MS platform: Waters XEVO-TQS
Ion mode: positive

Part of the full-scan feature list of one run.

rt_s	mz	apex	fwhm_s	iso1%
345	536.013	2.8e7	55	-
347	832.754	2.7e7	15	-
348	240.202	2.6e7	14	-
351	832.178	3.1e7	95	-
351	362.666	3.0e7	13	-
351	760.235	2.6e7	15	-
351	240.266	2.5e7	7	-
352	535.949	2.7e7	15	-
353	832.242	2.8e7	25	-
353	832.626	2.5e7	7	-
354	832.690	2.5e7	5	-
356	408.693	3.2e7	19	-
356	712.550	2.8e7	22	-
363	240.330	2.4e7	6	-
366	716.134	3.1e7	56	-
366	240.138	2.8e7	21	-
367	832.626	2.5e7	10	-
369	535.885	3.1e7	32	-
369	536.013	2.8e7	19	-
369	240.202	2.8e7	30	-
370	536.141	2.8e7	23	-
371	535.949	2.8e7	14	-
375	760.235	2.9e7	11	-
377	736.553	2.9e7	10	-
377	832.882	2.7e7	18	-
377	694.756	2.6e7	8	-
383	240.266	2.8e7	25	-
383	832.946	2.8e7	7	-
385	832.562	2.6e7	7	-
388	760.235	2.6e7	10	-
393	694.756	2.8e7	15	-
393	515.850	2.7e7	8	-
394	240.074	2.7e7	11	-
394	240.330	2.6e7	16	-
396	832.242	2.8e7	17	-
399	694.820	2.7e7	15	-
402	535.885	2.8e7	8	-
402	686.435	2.6e7	10	-
404	833.074	2.7e7	24	-
404	832.818	2.6e7	14	-
406	694.692	3.0e7	50	-
407	240.202	2.6e7	7	-
407	585.173	2.6e7	7	-
408	736.553	2.6e7	14	-
408	734.376	2.5e7	11	-
409	612.313	2.8e7	53	-
411	535.885	2.9e7	13	-
412	712.550	3.0e7	37	-
412	760.235	2.7e7	17	-
414	536.141	2.8e7	32	-
415	832.882	2.8e7	22	-
416	535.821	3.0e7	10	-
417	832.946	2.6e7	10	-
419	240.266	2.5e7	13	-
420	831.602	2.7e7	9	-
423	831.666	3.0e7	218	-
424	686.371	3.0e7	53	-
425	240.202	2.8e7	11	-
425	716.198	2.5e7	9	-
426	409.461	3.2e7	152	-
426	487.685	3.0e7	198	-
427	694.756	3.0e7	22	-
427	515.850	2.9e7	41	-
427	535.821	2.8e7	16	-
428	240.330	2.8e7	9	-
430	535.757	2.5e7	10	-
431	362.666	2.9e7	69	-
432	408.693	3.1e7	16	-
433	240.394	2.6e7	16	-
434	609.433	3.1e7	115	-
434	831.602	2.8e7	17	-
434	832.946	2.6e7	6	-
435	612.313	2.8e7	15	-
436	240.074	2.7e7	8	-
438	734.376	3.2e7	14	-
438	832.882	2.8e7	8	-
439	734.312	3.4e7	130	-
441	716.134	2.9e7	96	-
444	609.433	3.2e7	14	-
446	535.821	2.8e7	9	-
446	536.205	2.7e7	15	-
448	536.077	2.8e7	37	-
448	240.202	2.7e7	15	-
448	362.666	2.7e7	33	-
449	832.178	3.0e7	99	-
449	535.757	2.7e7	22	-
450	535.885	3.0e7	112	-
450	694.756	2.9e7	45	-
450	832.818	2.8e7	27	-
451	408.693	2.7e7	9	-
452	240.138	2.8e7	25	-
455	536.013	2.9e7	59	-
455	536.141	2.8e7	9	-
459	612.313	2.9e7	30	-
459	535.821	2.7e7	31	-
459	327.394	2.7e7	17	-
460	694.820	2.8e7	65	-
463	832.562	2.6e7	8	-
467	536.141	2.6e7	17	-
468	535.949	2.7e7	11	-
468	240.266	2.7e7	10	-
468	737.257	2.7e7	26	-
473	686.371	2.9e7	62	-
473	408.693	2.7e7	6	-
474	609.433	2.7e7	13	-
479	833.010	2.6e7	9	-
481	536.013	2.9e7	13	-
481	832.818	2.7e7	82	-
481	686.435	2.7e7	18	-
481	832.754	2.6e7	17	-
482	694.692	3.1e7	79	-
485	408.693	2.9e7	21	-
487	362.666	3.2e7	39	-
488	832.626	2.7e7	15	-
490	694.884	2.7e7	22	-
493	536.077	2.9e7	10	-
496	609.433	2.8e7	14	-
497	536.141	3.1e7	13	-
497	612.313	2.7e7	10	-
498	832.882	2.8e7	29	-
499	240.330	2.8e7	16	-
499	831.602	2.6e7	11	-
500	535.949	2.8e7	42	-
501	832.562	2.6e7	14	-
505	760.235	2.8e7	9	-
505	536.077	2.7e7	9	-
505	694.756	2.6e7	7	-
506	536.013	3.0e7	18	-
506	515.850	2.8e7	22	-
507	832.242	2.7e7	18	-
508	535.757	2.8e7	13	-
512	535.821	2.7e7	11	-
515	760.235	3.0e7	26	-
516	240.266	2.8e7	34	-
516	240.202	2.8e7	26	-
517	609.433	3.1e7	18	-
517	832.690	2.6e7	10	-
519	694.820	2.7e7	21	-
520	832.626	2.7e7	15	-
520	536.077	2.5e7	7	-
521	832.754	2.8e7	43	-
525	240.138	2.8e7	18	-
528	612.313	3.0e7	42	-
528	833.010	2.5e7	17	-
529	694.692	3.0e7	69	-
532	831.602	2.8e7	27	-
533	240.202	3.0e7	17	-
536	716.134	2.8e7	10	-
538	362.666	2.9e7	45	-
540	832.562	2.5e7	10	-
541	737.257	2.9e7	40	-
543	694.756	3.2e7	40	-
543	535.821	2.8e7	15	-
544	832.882	2.8e7	35	-
548	609.433	3.3e7	18	-
548	536.013	2.8e7	26	-
549	832.626	2.8e7	13	-
551	585.173	2.7e7	14	-
554	831.666	2.8e7	29	-
554	736.553	2.5e7	10	-
555	240.330	2.8e7	13	-
555	240.202	2.6e7	10	-
557	832.946	2.7e7	6	-
560	833.074	2.8e7	10	-
560	832.818	2.8e7	15	-
560	585.301	2.6e7	7	-
561	832.754	2.7e7	19	-
564	694.820	2.8e7	17	-
565	535.885	3.0e7	23	-
568	536.077	2.9e7	19	-
571	832.242	2.8e7	47	-
572	737.257	2.7e7	6	-
576	536.141	2.9e7	8	-
576	832.498	2.5e7	8	-
577	240.074	3.0e7	7	-
578	716.134	2.8e7	48	-
580	609.433	3.0e7	26	-
580	535.949	2.9e7	34	-
583	686.371	3.0e7	74	-
583	736.553	2.7e7	9	-
584	240.138	2.7e7	5	-
589	694.756	2.7e7	8	-
592	832.882	2.8e7	10	-
